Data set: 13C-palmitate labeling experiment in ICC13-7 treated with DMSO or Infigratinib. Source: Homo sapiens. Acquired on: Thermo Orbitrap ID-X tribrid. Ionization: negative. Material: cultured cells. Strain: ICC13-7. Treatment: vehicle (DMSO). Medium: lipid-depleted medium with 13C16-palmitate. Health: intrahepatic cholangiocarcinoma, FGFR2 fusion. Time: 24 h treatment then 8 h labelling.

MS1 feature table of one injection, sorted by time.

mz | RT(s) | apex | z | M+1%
166.957 | 1567 | 1.6e5 | - | -
105.000 | 1569 | 1.8e5 | - | -
100.986 | 1570 | 9.3e5 | - | -
144.975 | 1570 | 2.2e5 | - | -
194.906 | 1570 | 1.8e5 | - | -
172.958 | 1570 | 1.1e5 | - | -
122.968 | 1570 | 1.0e5 | - | -
105.000 | 1572 | 1.7e5 | - | -
194.906 | 1573 | 1.1e5 | - | -
116.928 | 1573 | 1.0e5 | - | -
122.967 | 1573 | 1.0e5 | - | -
76.970 | 1575 | 6.0e5 | - | -
175.043 | 1575 | 5.8e5 | 1 | 6
144.975 | 1575 | 1.8e5 | - | -
144.975 | 1576 | 1.8e5 | - | -
122.968 | 1576 | 1.1e5 | - | -
100.986 | 1578 | 8.0e5 | - | -
194.906 | 1578 | 1.8e5 | - | -
166.957 | 1578 | 1.2e5 | - | -
116.929 | 1578 | 2.4e5 | - | -
144.975 | 1578 | 1.7e5 | - | -
172.958 | 1578 | 1.0e5 | - | -
90.971 | 1580 | 4.9e5 | - | -
144.975 | 1581 | 1.7e5 | - | -
100.986 | 1583 | 8.0e5 | - | -
175.043 | 1583 | 5.4e5 | 1 | 7
122.968 | 1584 | 9.3e4 | 1 | 2
76.970 | 1586 | 6.4e5 | - | -
175.043 | 1586 | 6.0e5 | 1 | 6
90.971 | 1586 | 4.9e5 | - | -
144.975 | 1586 | 1.7e5 | - | -
156.943 | 1586 | 1.6e5 | 1 | 2
96.970 | 1586 | 1.4e5 | - | -
166.957 | 1586 | 1.3e5 | - | -
172.958 | 1586 | 1.2e5 | - | -
188.939 | 1586 | 8.1e4 | - | -
116.929 | 1587 | 2.5e5 | - | -
194.906 | 1587 | 1.9e5 | - | -
144.975 | 1587 | 1.7e5 | - | -
89.024 | 1588 | 7.5e4 | - | -
212.075 | 1591 | 8.1e5 | - | -
90.971 | 1591 | 5.0e5 | - | -
122.968 | 1591 | 9.8e4 | - | -
100.986 | 1592 | 7.8e5 | - | -
116.929 | 1592 | 2.4e5 | - | -
175.043 | 1594 | 5.8e5 | - | -
144.975 | 1595 | 1.7e5 | - | -
194.906 | 1595 | 1.1e5 | - | -
116.929 | 1595 | 1.0e5 | - | -
122.968 | 1595 | 9.8e4 | - | -
100.986 | 1597 | 7.5e5 | - | -
116.929 | 1597 | 2.4e5 | - | -
105.000 | 1597 | 1.8e5 | - | -
156.943 | 1597 | 1.5e5 | - | -
100.986 | 1598 | 2.3e5 | - | -
172.958 | 1598 | 7.8e4 | - | -
100.986 | 1599 | 8.0e5 | - | -
175.043 | 1600 | 2.5e5 | - | -
100.986 | 1600 | 2.3e5 | - | -
144.975 | 1600 | 1.7e5 | - | -
156.943 | 1600 | 1.5e5 | - | -
166.957 | 1600 | 1.2e5 | - | -
116.929 | 1600 | 9.9e4 | - | -
162.960 | 1600 | 8.5e4 | - | -
116.929 | 1602 | 2.3e5 | - | -
122.967 | 1603 | 9.6e4 | - | -
100.986 | 1605 | 7.8e5 | - | -
175.043 | 1605 | 6.3e5 | 1 | 6
76.970 | 1605 | 6.3e5 | - | -
90.971 | 1605 | 5.4e5 | - | -
116.929 | 1605 | 2.5e5 | - | -
172.958 | 1605 | 1.2e5 | - | -
162.960 | 1605 | 7.5e4 | - | -
144.975 | 1606 | 1.7e5 | - | -
194.906 | 1608 | 1.9e5 | - | -
156.943 | 1608 | 1.6e5 | - | -
162.960 | 1608 | 7.4e4 | - | -
100.986 | 1608 | 2.3e5 | 1 | 1
212.075 | 1610 | 8.0e5 | - | -
76.970 | 1610 | 6.0e5 | - | -
90.971 | 1610 | 5.1e5 | - | -
144.975 | 1610 | 1.7e5 | - | -
122.968 | 1610 | 9.5e4 | - | -
100.986 | 1611 | 7.7e5 | 1 | 0
172.958 | 1611 | 1.2e5 | - | -
116.928 | 1611 | 1.0e5 | - | -
175.043 | 1613 | 6.2e5 | 1 | 0
144.975 | 1614 | 1.7e5 | - | -
172.958 | 1614 | 7.6e4 | - | -
175.043 | 1616 | 5.9e5 | 1 | 0
194.906 | 1616 | 2.0e5 | - | -
100.986 | 1617 | 2.2e5 | - | -
122.967 | 1617 | 1.2e5 | - | -
156.943 | 1618 | 1.7e5 | 1 | 2
166.957 | 1618 | 1.6e5 | - | -
162.960 | 1618 | 1.5e5 | - | -
188.939 | 1618 | 1.2e5 | 1 | 4
228.932 | 1618 | 7.4e4 | - | -
122.968 | 1619 | 1.0e5 | - | -
76.970 | 1621 | 6.1e5 | - | -
